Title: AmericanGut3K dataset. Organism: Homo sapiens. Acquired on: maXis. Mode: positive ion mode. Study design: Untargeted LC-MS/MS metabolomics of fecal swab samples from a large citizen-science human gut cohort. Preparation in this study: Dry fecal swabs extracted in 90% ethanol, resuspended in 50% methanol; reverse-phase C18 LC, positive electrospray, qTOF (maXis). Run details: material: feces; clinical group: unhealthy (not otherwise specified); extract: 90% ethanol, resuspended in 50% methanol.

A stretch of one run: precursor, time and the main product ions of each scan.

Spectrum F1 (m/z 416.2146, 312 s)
119.085 100
120.088 13
135.080 13

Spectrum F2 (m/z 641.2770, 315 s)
163.090 9
171.115 16
199.151 25
401.194 9
521.233 10
579.285 13
581.266 28
582.263 10
639.293 26
641.279 100

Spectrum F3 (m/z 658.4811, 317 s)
117.091 91
175.132 100
231.161 12
233.176 61
291.216 32
343.138 39
344.136 19
349.259 26
407.300 11
655.321 18

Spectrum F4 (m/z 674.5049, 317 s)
117.090 46
195.116 19
205.006 22
302.051 19
343.133 40
357.115 23
357.147 70
358.148 24
359.154 24
674.497 100

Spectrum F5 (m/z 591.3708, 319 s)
83.087 7
121.025 9
145.103 10
148.010 7
173.133 7
535.247 9
545.156 7
545.367 18
546.368 7
591.372 100

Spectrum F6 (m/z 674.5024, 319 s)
99.081 90
115.077 49
117.092 61
233.178 94
284.009 61
311.154 79
357.151 62
358.150 57
657.471 54
674.509 100

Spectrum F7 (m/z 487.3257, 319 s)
185.119 8
277.010 8
309.206 7
353.238 9
426.147 15
437.180 8
444.147 22
445.271 7
485.220 9
487.325 100

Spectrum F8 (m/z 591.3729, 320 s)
143.089 12
175.149 8
201.097 7
273.259 7
283.012 7
343.220 9
395.979 7
513.263 8
563.705 8
591.372 100

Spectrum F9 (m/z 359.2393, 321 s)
77.008 5
109.103 5
133.062 4
223.166 4
289.131 6
323.237 6
341.235 9
357.147 39
359.242 100

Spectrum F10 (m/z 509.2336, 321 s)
136.929 9
173.136 8
270.169 8
389.186 8
421.128 9
444.190 8
446.327 10
449.203 11
503.205 9
509.239 100

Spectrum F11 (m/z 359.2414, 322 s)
76.044 4
123.115 3
133.030 2
149.027 3
252.934 4
260.176 3
315.223 2
319.191 3
357.146 33
359.238 100

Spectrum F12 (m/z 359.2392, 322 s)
105.073 6
159.119 5
172.027 4
173.133 4
216.188 5
223.165 6
341.249 6
357.145 54
357.286 9
359.241 100

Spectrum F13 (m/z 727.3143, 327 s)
141.071 14
225.159 20
545.286 18
605.295 18
607.271 18
665.312 20
667.295 32
721.314 14
725.339 83
727.317 100

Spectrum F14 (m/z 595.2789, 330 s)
164.107 85
173.095 57
209.105 57
289.063 75
315.210 82
337.236 80
355.184 90
475.225 90
477.239 100
537.276 80

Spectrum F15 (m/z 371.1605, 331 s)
121.063 7
123.085 12
145.058 7
153.054 7
156.097 9
210.060 9
333.193 9
354.292 9
369.318 7
371.160 100

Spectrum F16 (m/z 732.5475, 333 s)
81.072 14
117.094 25
143.053 13
153.072 10
157.127 16
176.139 11
300.158 10
463.725 10
657.321 10
732.551 100

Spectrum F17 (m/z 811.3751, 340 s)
310.221 12
311.200 12
486.161 13
511.262 12
512.285 12
571.292 19
631.307 16
745.372 16
751.361 21
811.370 100

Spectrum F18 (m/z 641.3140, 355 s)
89.059 12
155.096 11
161.098 15
204.156 11
281.251 11
298.243 17
423.198 16
581.293 16
639.340 10
641.314 100

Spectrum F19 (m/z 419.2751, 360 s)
105.067 7
121.100 15
135.112 7
136.058 7
177.165 11
178.051 9
187.074 9
381.805 8
417.280 9
419.275 100

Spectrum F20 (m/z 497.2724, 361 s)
130.073 10
161.134 16
378.269 11
384.105 12
434.484 14
435.225 11
437.254 14
494.241 13
495.255 13
497.270 100

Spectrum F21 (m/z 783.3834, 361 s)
203.169 11
461.270 11
539.998 13
661.370 15
721.374 19
722.387 17
723.379 20
781.069 11
781.393 100
783.386 96

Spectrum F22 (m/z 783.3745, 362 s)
483.264 12
602.336 13
663.339 18
720.370 12
722.372 14
723.358 31
724.364 12
779.394 14
781.399 58
783.377 100

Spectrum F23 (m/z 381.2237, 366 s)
81.032 48
149.136 100
185.025 45
199.043 34
259.147 36
314.191 47
321.206 55
325.197 34
341.221 66
359.220 73

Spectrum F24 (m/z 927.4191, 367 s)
305.232 11
306.231 10
627.314 18
687.336 9
807.370 21
865.421 10
867.408 26
868.408 9
925.441 41
927.418 100

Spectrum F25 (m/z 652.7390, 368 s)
89.059 83
121.063 38
133.086 100
144.079 30
177.112 77
247.206 59
531.297 32
539.277 32
650.746 63
652.736 99

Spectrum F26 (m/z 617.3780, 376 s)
245.936 29
247.932 18
331.954 16
393.969 16
413.976 18
475.995 16
477.989 18
540.006 39
614.893 16
617.372 100

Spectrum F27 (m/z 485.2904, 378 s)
85.101 13
89.058 11
121.064 12
133.085 23
209.121 6
227.198 8
291.230 9
335.252 7
474.312 7
485.291 100

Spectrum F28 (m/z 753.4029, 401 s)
453.297 9
513.318 20
572.373 6
573.326 6
574.340 7
633.366 8
693.386 22
751.424 30
751.524 27
753.403 100

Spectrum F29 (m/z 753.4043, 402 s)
453.302 10
513.317 10
573.345 10
574.347 10
633.378 10
693.381 25
694.385 7
751.422 17
751.515 20
753.405 100

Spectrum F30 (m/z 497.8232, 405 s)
89.060 20
133.087 26
155.098 8
259.243 9
375.245 17
435.270 18
494.840 8
495.290 96
496.293 21
497.823 100

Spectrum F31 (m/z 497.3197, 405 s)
89.060 12
133.087 9
177.111 7
188.103 6
375.255 5
435.272 7
486.326 6
486.827 7
495.291 47
497.320 100

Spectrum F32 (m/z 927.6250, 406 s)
685.403 5
686.398 5
807.457 5
865.454 8
923.501 13
923.669 11
924.493 9
924.661 4
925.477 44
927.620 100

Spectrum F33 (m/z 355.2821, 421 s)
102.041 3
127.094 3
145.103 2
211.894 3
233.230 3
313.313 2
331.296 10
332.308 3
333.299 2
355.281 100

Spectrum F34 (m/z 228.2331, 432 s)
112.112 8
128.947 6
213.110 7
228.234 100

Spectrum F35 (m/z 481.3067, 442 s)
89.058 5
125.113 4
175.090 3
188.102 3
241.271 3
283.263 39
283.722 4
284.272 3
470.312 6
481.307 100

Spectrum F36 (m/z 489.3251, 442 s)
89.060 26
133.084 22
144.076 8
155.100 7
177.114 17
221.145 8
232.129 8
283.266 18
478.834 10
489.324 100

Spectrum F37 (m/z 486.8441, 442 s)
85.100 92
87.042 52
89.061 76
133.083 100
144.075 38
166.092 43
177.120 38
283.258 42
478.339 60
478.831 69

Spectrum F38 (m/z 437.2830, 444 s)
103.037 7
133.087 8
149.127 8
177.117 8
283.262 18
289.163 10
317.258 11
339.735 10
419.415 7
437.289 100

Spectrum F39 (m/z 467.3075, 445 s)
85.101 7
89.059 7
98.986 5
117.091 5
157.126 5
210.120 7
351.200 6
456.313 6
465.316 5
467.313 100

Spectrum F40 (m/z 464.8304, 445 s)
99.082 60
133.088 89
144.078 100
155.178 87
283.266 59
340.207 75
351.197 87
377.209 63
430.798 56
439.843 65

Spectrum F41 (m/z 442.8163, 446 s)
95.084 64
133.083 100
135.117 64
188.097 66
194.149 79
211.241 66
232.135 72
258.104 83
341.243 68
441.269 85

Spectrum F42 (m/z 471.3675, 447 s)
86.106 50
89.059 100
102.069 54
133.102 50
177.116 57
205.144 80
283.267 77
309.273 96
453.340 54
469.308 95

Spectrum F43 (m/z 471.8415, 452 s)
89.063 11
137.008 6
145.947 7
239.155 7
259.185 7
283.261 9
419.236 7
469.312 100
470.320 30
471.835 6

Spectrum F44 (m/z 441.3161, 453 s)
89.061 15
149.135 6
219.209 5
250.060 5
271.182 4
358.779 6
377.898 5
439.238 6
439.313 4
441.318 100

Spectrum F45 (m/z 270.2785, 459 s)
83.088 6
270.280 100

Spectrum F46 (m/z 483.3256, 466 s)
89.059 23
117.094 20
125.014 26
221.143 26
362.299 23
384.176 22
403.251 25
406.750 22
467.357 28
481.357 100

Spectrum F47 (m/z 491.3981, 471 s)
219.121 12
233.223 8
269.292 9
297.279 100
298.289 10
321.127 19
335.197 9
377.187 17
433.243 15
465.845 9

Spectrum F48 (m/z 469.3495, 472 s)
98.983 7
113.058 8
125.129 7
126.022 8
265.139 8
349.322 7
449.888 7
467.241 9
467.385 8
469.350 100

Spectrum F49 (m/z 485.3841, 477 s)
81.029 10
117.054 8
304.195 7
381.323 6
416.739 6
447.380 6
465.386 10
483.331 82
483.433 7
485.378 100

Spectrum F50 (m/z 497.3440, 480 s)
98.982 7
99.117 6
177.112 11
238.141 8
265.245 8
268.182 8
441.349 6
481.266 6
494.569 7
497.347 100

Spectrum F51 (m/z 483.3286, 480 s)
89.058 16
120.079 17
145.121 12
164.035 13
193.052 17
204.168 19
239.148 13
295.207 15
407.334 11
483.330 100

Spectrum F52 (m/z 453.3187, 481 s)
98.986 4
117.070 4
146.111 6
151.146 4
164.963 4
218.973 5
225.178 5
229.122 4
439.134 6
453.322 100

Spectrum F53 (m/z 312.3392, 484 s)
81.068 56
88.075 60
93.068 31
97.100 86
111.969 32
115.981 32
125.138 32
152.972 39
304.041 45
310.312 100

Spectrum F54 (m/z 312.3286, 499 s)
88.079 6
290.895 5
310.306 13
312.325 100

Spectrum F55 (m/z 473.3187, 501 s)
173.038 9
249.065 45
250.074 9
305.129 38
306.131 17
361.193 100
362.210 16
417.251 57
471.326 13
473.319 67

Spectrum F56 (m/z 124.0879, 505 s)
83.062 3
124.086 100

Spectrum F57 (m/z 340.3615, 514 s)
100.116 6
105.070 5
128.108 4
150.137 5
156.139 5
181.157 4
268.255 4
338.052 5
338.341 26
340.357 100

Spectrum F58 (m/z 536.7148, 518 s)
81.032 15
87.045 25
108.083 14
117.090 100
175.131 50
186.127 50
208.879 15
282.280 57
291.217 16
299.306 25

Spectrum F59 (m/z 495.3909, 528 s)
98.983 100
116.993 17
133.082 8
155.109 8
207.081 9
267.173 28
396.086 8
435.353 15
457.343 22
493.547 12

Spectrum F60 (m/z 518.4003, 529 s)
84.044 100
98.985 42
144.100 7
264.268 10
435.360 9
455.846 10
459.298 8
515.313 12
515.356 30
516.359 23

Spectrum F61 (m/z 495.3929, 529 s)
98.984 100
100.992 5
116.993 6
267.109 4
267.171 21
268.175 8
435.362 18
436.356 7
457.347 9
493.537 4

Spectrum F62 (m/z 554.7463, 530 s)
81.030 27
87.049 11
117.090 100
175.132 48
186.121 26
198.910 11
215.149 23
233.178 36
389.252 11
430.281 11

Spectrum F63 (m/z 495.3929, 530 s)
89.061 5
97.100 6
98.984 100
116.993 11
169.197 4
267.174 15
435.359 11
457.349 13
458.343 6
493.543 5

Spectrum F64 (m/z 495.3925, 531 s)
98.984 100
99.083 5
116.995 9
267.174 13
435.365 12
436.364 6
457.344 7

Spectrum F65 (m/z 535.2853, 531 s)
166.918 8
198.910 100
199.909 16
281.297 15
282.280 68
283.280 10
299.299 8
355.062 10
365.268 7
533.370 12

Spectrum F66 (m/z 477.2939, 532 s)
98.984 100
116.992 5
267.171 13
435.360 15
436.362 7

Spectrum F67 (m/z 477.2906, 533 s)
98.984 100
116.994 14
267.172 13
365.165 4
435.359 16
436.357 6

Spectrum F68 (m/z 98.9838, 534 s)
80.974 5
98.984 100

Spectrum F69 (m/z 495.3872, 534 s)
87.027 4
98.984 100
116.995 12
267.171 11
435.354 19
436.363 6
457.344 16
493.231 3

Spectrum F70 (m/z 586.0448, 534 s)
87.044 10
247.932 9
287.945 9
289.942 11
348.758 12
407.345 9
445.278 10
475.992 24
558.019 97
586.042 100

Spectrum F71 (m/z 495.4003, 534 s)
98.984 100
163.147 5
191.131 6
267.170 24
285.188 7
421.231 5
435.361 15
457.341 43
493.230 8
493.313 7

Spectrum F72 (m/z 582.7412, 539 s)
81.030 24
117.091 84
175.137 65
186.126 30
227.819 22
227.933 24
233.171 22
282.280 32
558.014 100
579.246 37

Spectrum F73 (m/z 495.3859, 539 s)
98.984 100
116.994 6
133.088 3
267.174 11
307.128 4
435.363 26
436.366 16
437.365 3
457.339 20
493.543 3

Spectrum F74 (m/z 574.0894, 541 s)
99.079 15
117.091 100
146.113 23
175.135 48
186.123 56
215.146 15
233.174 31
244.162 14
291.216 19
572.029 19

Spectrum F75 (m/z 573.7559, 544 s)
87.046 25
117.092 100
157.103 23
175.131 74
186.125 33
195.807 24
204.150 23
215.149 54
233.179 74
572.031 60

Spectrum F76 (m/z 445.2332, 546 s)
87.041 6
116.996 10
117.095 14
179.108 7
180.066 7
282.139 8
430.085 10
443.285 9
443.336 37
445.240 100

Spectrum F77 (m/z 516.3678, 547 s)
84.042 51
98.985 49
134.959 9
267.153 8
271.050 8
435.359 20
436.358 9
513.349 9
513.507 12
516.361 100

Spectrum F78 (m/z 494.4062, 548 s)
89.059 4
98.984 100
108.084 5
116.993 7
241.214 4
267.177 15
392.313 5
435.361 47
436.360 9
457.342 10

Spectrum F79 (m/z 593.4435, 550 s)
81.030 34
108.087 24
117.090 100
175.135 98
186.122 45
233.176 38
244.165 38
310.310 59
331.208 23
591.365 28

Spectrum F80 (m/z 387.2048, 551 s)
143.951 5
156.111 11
168.105 5
209.015 7
225.044 7
299.068 6
303.270 7
341.189 13
385.260 46
387.200 100

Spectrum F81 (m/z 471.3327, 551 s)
284.716 7
328.314 6
329.141 5
334.359 5
371.245 5
379.270 5
433.417 5
457.465 5
468.434 6
471.327 100

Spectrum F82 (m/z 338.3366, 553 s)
100.079 52
121.100 72
128.106 97
135.117 68
136.081 60
198.193 57
303.312 100
321.327 73
322.225 55
324.092 50

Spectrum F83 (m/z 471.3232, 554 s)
85.102 8
121.100 12
133.089 6
154.129 6
245.099 6
303.152 7
393.255 8
430.298 6
468.374 12
471.330 100

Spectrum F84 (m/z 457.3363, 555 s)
125.132 5
157.095 5
173.096 4
206.140 5
222.106 5
289.150 8
306.838 5
367.115 4
454.336 10
457.340 100

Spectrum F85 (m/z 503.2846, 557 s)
117.095 10
175.134 9
196.106 8
225.893 9
292.219 8
336.979 9
458.265 15
462.719 9
501.343 12
503.280 100

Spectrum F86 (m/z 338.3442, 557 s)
81.069 11
100.111 8
107.088 11
114.098 12
128.109 8
170.134 11
303.309 17
321.119 14
336.328 9
338.340 100

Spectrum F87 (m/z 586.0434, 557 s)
87.042 10
117.091 37
175.134 24
204.151 12
233.174 20
413.978 11
475.993 17
558.016 43
559.026 13
586.046 100

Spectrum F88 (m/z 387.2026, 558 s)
101.079 9
133.101 6
223.063 7
285.945 6
322.317 8
341.201 12
367.239 7
385.248 18
385.285 6
387.201 100

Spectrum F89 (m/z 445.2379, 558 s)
97.100 6
107.965 6
157.097 5
193.099 7
347.859 6
391.331 7
399.228 8
443.153 5
443.329 42
445.240 100

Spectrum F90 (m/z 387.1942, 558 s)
167.056 21
180.874 16
238.878 15
317.147 19
336.859 18
341.200 28
342.195 15
352.271 26
378.362 26
385.253 100

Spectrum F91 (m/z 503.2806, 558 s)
93.071 8
95.097 9
105.068 6
191.064 9
400.238 7
455.318 12
457.272 32
501.329 23
501.362 18
503.285 100

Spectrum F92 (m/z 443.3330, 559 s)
85.098 9
145.085 9
149.027 21
167.054 9
256.115 19
285.130 11
346.894 11
367.342 9
399.235 17
443.329 100

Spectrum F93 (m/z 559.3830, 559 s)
84.047 10
87.046 19
98.983 10
124.087 37
245.231 10
477.271 10
515.318 10
520.503 12
557.278 15
559.388 100

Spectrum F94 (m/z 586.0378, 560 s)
108.084 21
117.092 15
175.136 20
233.176 30
287.957 16
291.217 13
349.971 16
413.982 19
558.016 100
559.019 30

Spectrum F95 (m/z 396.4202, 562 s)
109.103 8
172.172 6
211.111 13
213.760 8
239.155 7
247.929 8
378.328 6
380.306 6
394.372 10
396.422 100

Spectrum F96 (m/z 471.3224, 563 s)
83.086 100
98.982 95
101.095 86
136.040 52
140.071 59
263.076 61
274.092 52
469.309 75
469.347 89
469.383 64

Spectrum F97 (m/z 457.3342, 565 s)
105.069 6
114.136 9
123.121 9
142.117 7
190.902 11
221.047 6
239.118 6
411.259 5
454.465 7
457.341 100

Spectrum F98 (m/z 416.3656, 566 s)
119.084 33
147.121 8
150.066 26
151.074 73
152.081 21
163.075 15
191.110 13
203.155 8
414.243 9
416.365 100

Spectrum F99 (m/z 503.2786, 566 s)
87.042 6
247.169 6
311.300 6
327.219 6
399.235 6
430.383 6
457.283 10
460.985 6
501.360 12
503.278 100

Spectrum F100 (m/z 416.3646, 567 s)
85.103 8
137.061 8
150.070 36
151.075 23
165.087 9
192.113 8
226.138 10
371.253 12
414.312 10
416.361 100
